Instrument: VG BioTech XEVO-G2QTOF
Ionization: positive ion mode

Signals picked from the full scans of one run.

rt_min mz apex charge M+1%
1.88 130.047 3.4e2 - -
1.89 182.083 3.2e2 - -
1.89 286.090 2.7e2 - -
1.89 307.082 3.6e2 - -
1.89 130.966 3.0e2 - -
1.89 196.052 2.8e2 - -
1.89 308.088 2.6e2 - -
1.90 201.039 3.1e2 - -
1.90 113.963 2.6e2 - -
1.91 152.058 3.0e2 - -
1.93 299.118 2.7e2 - -
1.93 160.081 5.1e2 1 14
1.93 137.063 3.9e2 - -
1.93 160.079 6.1e2 1 11
1.94 186.956 5.6e2 - -
1.94 147.048 3.5e2 - -
1.95 130.967 3.2e2 - -
1.95 171.991 3.0e2 - -
1.96 158.002 3.1e2 - -
1.98 130.048 2.8e2 - -
1.98 375.120 2.9e2 - -
1.98 130.969 2.7e2 - -
2.00 141.960 6.1e2 - -
2.00 130.967 4.2e2 - -
2.01 361.136 4.1e2 - -
2.01 342.140 6.6e2 1 27
2.02 314.186 3.6e2 - -
2.02 196.067 2.9e2 - -
2.02 229.155 4.1e2 - -
2.02 111.021 4.0e2 - -
2.02 314.183 4.0e2 - -
2.02 195.072 2.8e2 - -
2.02 181.095 2.6e2 - -
2.03 342.145 6.2e2 - -
2.03 110.020 2.7e2 - -
2.04 110.019 2.9e2 - -
2.04 186.957 5.4e2 - -
2.04 158.002 3.7e2 - -
2.04 342.149 3.6e2 - -
2.05 195.069 5.0e2 - -
2.08 221.093 3.8e2 - -
2.08 153.041 3.1e2 - -
2.08 145.051 2.8e2 - -
2.08 186.957 5.0e2 - -
2.08 203.082 3.6e2 - -
2.08 163.061 2.6e2 - -
2.09 253.130 5.2e2 - -
2.09 127.038 2.8e2 - -
2.10 253.126 3.5e2 - -
2.11 141.957 3.2e2 - -
2.11 175.119 2.8e2 - -
2.13 286.139 3.2e2 - -
2.14 538.124 5.2e2 - -
2.14 286.142 5.5e2 - -
2.14 144.046 2.7e2 - -
2.15 130.967 4.3e2 - -
2.15 307.101 4.2e2 - -
2.16 141.957 4.8e2 - -
2.16 175.121 3.6e2 - -
2.16 110.021 4.5e2 - -
2.17 271.074 4.9e2 - -
2.17 271.077 3.8e2 - -
2.18 141.960 4.7e2 - -
2.18 111.020 3.9e2 - -
2.20 191.034 3.4e2 - -
2.20 306.103 3.4e2 - -
2.20 164.072 5.7e2 - -
2.21 324.102 2.9e2 - -
2.21 128.951 2.9e2 - -
2.22 192.065 4.0e2 - -
2.23 111.020 3.8e2 - -
2.23 182.985 2.9e2 - -
2.24 175.120 2.7e2 - -
2.24 110.020 3.7e2 - -
2.24 164.068 2.9e2 - -
2.24 147.068 2.9e2 - -
2.24 129.036 5.1e2 - -
2.27 125.022 2.8e2 - -
2.27 110.018 3.2e2 - -
2.27 111.021 3.1e2 - -
2.28 358.088 3.1e2 - -
2.28 203.053 3.0e2 - -
2.30 158.078 3.4e2 - -
2.30 291.080 4.2e2 - -
2.30 291.085 4.8e2 - -
2.30 141.961 3.7e2 - -
2.31 141.958 6.0e2 - -
2.31 306.041 3.0e2 - -
2.31 358.086 3.9e2 - -
2.32 236.132 3.1e2 - -
2.32 127.041 2.9e2 - -
2.32 159.965 2.8e2 - -
2.33 111.021 2.9e2 - -
2.33 158.003 3.2e2 - -
2.35 110.019 3.5e2 - -
2.35 486.217 4.5e2 - -
2.35 103.054 3.3e2 - -
2.36 394.130 5.0e2 - -
2.36 394.124 3.0e2 - -
2.37 158.003 3.5e2 - -
2.37 111.021 3.3e2 - -
2.37 110.020 3.7e2 - -
2.38 196.063 3.0e2 - -
2.38 112.073 2.7e2 - -
2.38 486.226 3.0e2 - -
2.39 394.126 4.1e2 - -
2.39 252.072 2.7e2 - -
2.39 130.967 5.5e2 - -
2.39 196.061 2.8e2 - -
2.40 384.128 2.7e2 - -
2.40 365.189 6.4e2 - -
2.40 140.071 4.0e2 - -
2.41 373.046 3.0e2 - -
2.41 320.134 4.7e2 - -
2.41 223.054 3.5e2 - -
2.41 342.118 3.0e2 - -
2.41 112.075 6.2e2 - -
2.42 110.019 4.5e2 - -
2.42 162.057 2.9e2 - -
2.42 159.085 3.3e2 - -
2.43 161.063 2.9e2 - -
2.44 111.021 3.8e2 - -
2.44 194.084 2.9e2 - -
2.44 342.117 3.3e2 - -
2.44 109.028 3.2e2 - -
2.45 178.086 3.1e2 - -
2.45 178.091 4.1e2 - -
2.45 221.095 2.9e2 - -
2.45 130.968 3.7e2 - -
2.46 110.020 4.5e2 - -
2.48 202.108 3.8e2 - -
2.50 221.123 3.0e2 - -
2.50 141.958 5.3e2 - -
2.51 111.020 3.8e2 - -
2.52 110.020 4.0e2 - -
2.52 130.966 4.0e2 - -
2.52 182.987 3.0e2 - -
2.54 319.127 2.9e2 - -
2.54 128.951 3.1e2 - -
2.55 158.004 3.8e2 - -
2.55 182.988 2.6e2 - -
2.55 158.083 6.2e2 - -
2.55 310.162 4.7e2 - -
2.55 159.968 3.3e2 - -
2.55 355.117 3.0e2 - -
2.56 158.084 6.2e2 - -
2.56 112.020 3.2e2 - -
2.57 125.024 5.1e2 - -
2.57 310.159 2.8e2 - -
2.58 207.066 5.7e2 - -
2.58 199.062 4.5e2 - -
2.58 267.144 3.0e2 - -
2.58 393.101 2.9e2 - -
2.58 399.069 2.6e2 - -
2.59 186.959 4.8e2 - -
2.60 238.093 5.9e2 - -
2.60 207.070 3.7e2 - -
2.60 400.147 5.4e2 - -
2.61 188.112 6.3e2 - -
2.61 117.056 3.2e2 - -
2.61 188.109 6.2e2 1 18
2.61 268.066 3.4e2 - -
2.62 125.024 2.7e2 - -
2.62 441.078 2.9e2 - -
2.62 158.004 4.9e2 - -
2.63 113.963 2.7e2 - -
2.63 130.966 4.2e2 - -
2.64 128.953 3.1e2 - -
2.64 130.064 4.7e2 - -
2.65 111.020 4.4e2 - -
2.65 392.103 3.0e2 - -
2.66 207.068 2.6e2 - -
2.66 186.957 6.1e2 - -
2.67 335.113 3.1e2 - -
2.67 158.005 3.8e2 - -
2.69 130.969 4.5e2 - -
2.69 113.964 2.7e2 - -
2.69 538.190 4.6e2 - -
2.69 130.966 4.0e2 - -
2.69 110.020 3.9e2 - -
2.70 538.196 5.4e2 - -
2.70 298.099 3.4e2 - -
2.71 128.949 3.1e2 - -
2.71 111.023 3.1e2 - -
2.71 182.988 2.9e2 - -
2.71 485.120 3.3e2 - -
2.71 284.992 4.9e2 - -
2.72 199.991 2.9e2 - -
2.73 284.993 3.2e2 - -
2.74 128.951 2.9e2 - -
2.74 532.160 2.7e2 - -
2.75 141.959 3.6e2 - -
2.75 130.964 2.7e2 - -
2.76 130.966 4.8e2 - -
2.76 111.020 4.7e2 - -
2.78 182.987 3.2e2 - -
2.79 111.019 4.5e2 - -
2.79 130.964 2.9e2 - -
2.81 111.021 4.1e2 - -
2.81 158.004 4.4e2 - -
